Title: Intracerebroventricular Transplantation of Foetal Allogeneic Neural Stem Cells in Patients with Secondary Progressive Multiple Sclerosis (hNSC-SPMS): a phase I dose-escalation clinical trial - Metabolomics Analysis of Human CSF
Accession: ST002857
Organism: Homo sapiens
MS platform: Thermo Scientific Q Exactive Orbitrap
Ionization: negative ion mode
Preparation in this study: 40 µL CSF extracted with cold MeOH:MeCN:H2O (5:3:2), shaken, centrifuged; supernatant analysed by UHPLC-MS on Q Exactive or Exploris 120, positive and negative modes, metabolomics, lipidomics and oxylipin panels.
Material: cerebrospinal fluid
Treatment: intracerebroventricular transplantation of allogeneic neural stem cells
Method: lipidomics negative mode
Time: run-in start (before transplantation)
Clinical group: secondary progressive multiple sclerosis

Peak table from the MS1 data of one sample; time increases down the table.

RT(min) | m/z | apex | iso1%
4.51 | 224.129 | 7.8e3 | -
4.51 | 195.077 | 7.7e3 | -
4.51 | 543.216 | 7.7e3 | -
4.52 | 166.993 | 3.4e4 | -
4.52 | 305.216 | 2.2e4 | -
4.52 | 163.839 | 1.7e4 | -
4.52 | 209.085 | 1.2e4 | -
4.52 | 596.122 | 9.7e3 | -
4.52 | 150.055 | 9.5e3 | -
4.52 | 473.219 | 8.7e3 | -
4.52 | 208.109 | 7.8e3 | -
4.53 | 574.110 | 1.3e4 | -
4.53 | 330.024 | 9.0e3 | -
4.53 | 376.297 | 8.1e3 | -
4.53 | 220.014 | 7.7e3 | -
4.54 | 551.033 | 1.7e4 | -
4.54 | 165.058 | 1.5e4 | -
4.54 | 582.981 | 1.0e4 | -
4.54 | 497.168 | 8.6e3 | -
4.55 | 277.185 | 9.2e4 | -
4.55 | 305.023 | 6.0e4 | -
4.55 | 387.027 | 4.2e4 | -
4.55 | 279.233 | 9.7e3 | -
4.55 | 680.551 | 8.9e3 | -
4.55 | 525.113 | 6.8e3 | -
4.56 | 265.148 | 5.6e4 | -
4.56 | 417.192 | 5.1e4 | -
4.56 | 162.842 | 1.6e4 | -
4.56 | 479.256 | 1.3e4 | -
4.56 | 478.217 | 1.1e4 | -
4.56 | 340.204 | 1.1e4 | -
4.56 | 664.984 | 1.0e4 | -
4.56 | 320.998 | 9.5e3 | -
4.56 | 161.913 | 9.0e3 | -
4.56 | 219.175 | 8.5e3 | -
4.56 | 297.280 | 7.6e3 | -
4.56 | 200.129 | 7.4e3 | -
4.56 | 146.866 | 7.1e3 | -
4.56 | 643.576 | 6.5e3 | -
4.56 | 291.200 | 6.2e4 | -
4.56 | 196.842 | 1.5e4 | -
4.56 | 283.228 | 7.8e3 | -
4.57 | 326.188 | 1.8e4 | -
4.57 | 673.098 | 7.8e3 | -
4.57 | 321.211 | 7.1e3 | -
4.58 | 649.010 | 1.5e4 | -
4.58 | 534.354 | 8.9e3 | -
4.58 | 375.182 | 7.2e4 | 23
4.58 | 144.869 | 7.9e3 | -
4.58 | 153.022 | 7.0e3 | -
4.58 | 775.370 | 6.7e3 | -
4.59 | 301.145 | 6.9e4 | -
4.59 | 199.097 | 9.1e3 | -
4.59 | 429.124 | 8.9e3 | -
4.59 | 234.125 | 7.1e3 | -
4.60 | 339.200 | 5.0e4 | -
4.60 | 290.969 | 1.1e4 | -
4.60 | 633.036 | 9.4e3 | -
4.60 | 191.082 | 7.7e3 | -
4.61 | 413.222 | 9.2e3 | -
4.61 | 747.137 | 7.5e3 | -
4.61 | 615.297 | 7.5e3 | -
4.61 | 209.093 | 8.8e3 | -
4.61 | 244.155 | 8.6e3 | -
4.61 | 292.026 | 8.3e3 | -
4.62 | 389.290 | 1.3e4 | -
4.62 | 438.177 | 1.3e4 | -
4.62 | 585.286 | 7.5e3 | -
4.63 | 512.237 | 1.1e4 | -
4.64 | 302.148 | 1.8e4 | -
4.64 | 299.259 | 1.8e4 | -
4.64 | 278.188 | 1.7e4 | -
4.64 | 205.090 | 1.5e4 | -
4.64 | 414.158 | 1.5e4 | -
4.64 | 195.969 | 1.2e4 | -
4.64 | 371.157 | 1.1e4 | -
4.64 | 257.176 | 9.2e3 | -
4.64 | 215.129 | 9.1e3 | -
4.64 | 236.977 | 8.5e3 | -
4.64 | 481.302 | 7.7e3 | -
4.64 | 242.140 | 7.2e3 | -
4.64 | 227.108 | 4.4e4 | -
4.64 | 535.412 | 1.0e4 | -
4.64 | 208.950 | 9.6e3 | -
4.64 | 321.051 | 8.4e3 | -
4.64 | 367.359 | 8.0e3 | -
4.65 | 502.209 | 1.3e4 | -
4.65 | 126.055 | 8.7e3 | -
4.65 | 385.173 | 7.4e3 | -
4.66 | 418.196 | 1.4e4 | -
4.66 | 241.119 | 8.8e3 | -
4.66 | 201.113 | 9.9e3 | -
4.66 | 290.969 | 9.7e3 | -
4.66 | 1027.896 | 7.8e3 | -
4.66 | 285.113 | 7.4e3 | -
4.67 | 359.150 | 1.2e4 | -
4.67 | 330.292 | 9.3e3 | -
4.67 | 187.133 | 7.9e3 | -
4.67 | 214.108 | 7.8e3 | -
4.67 | 159.102 | 7.3e3 | -
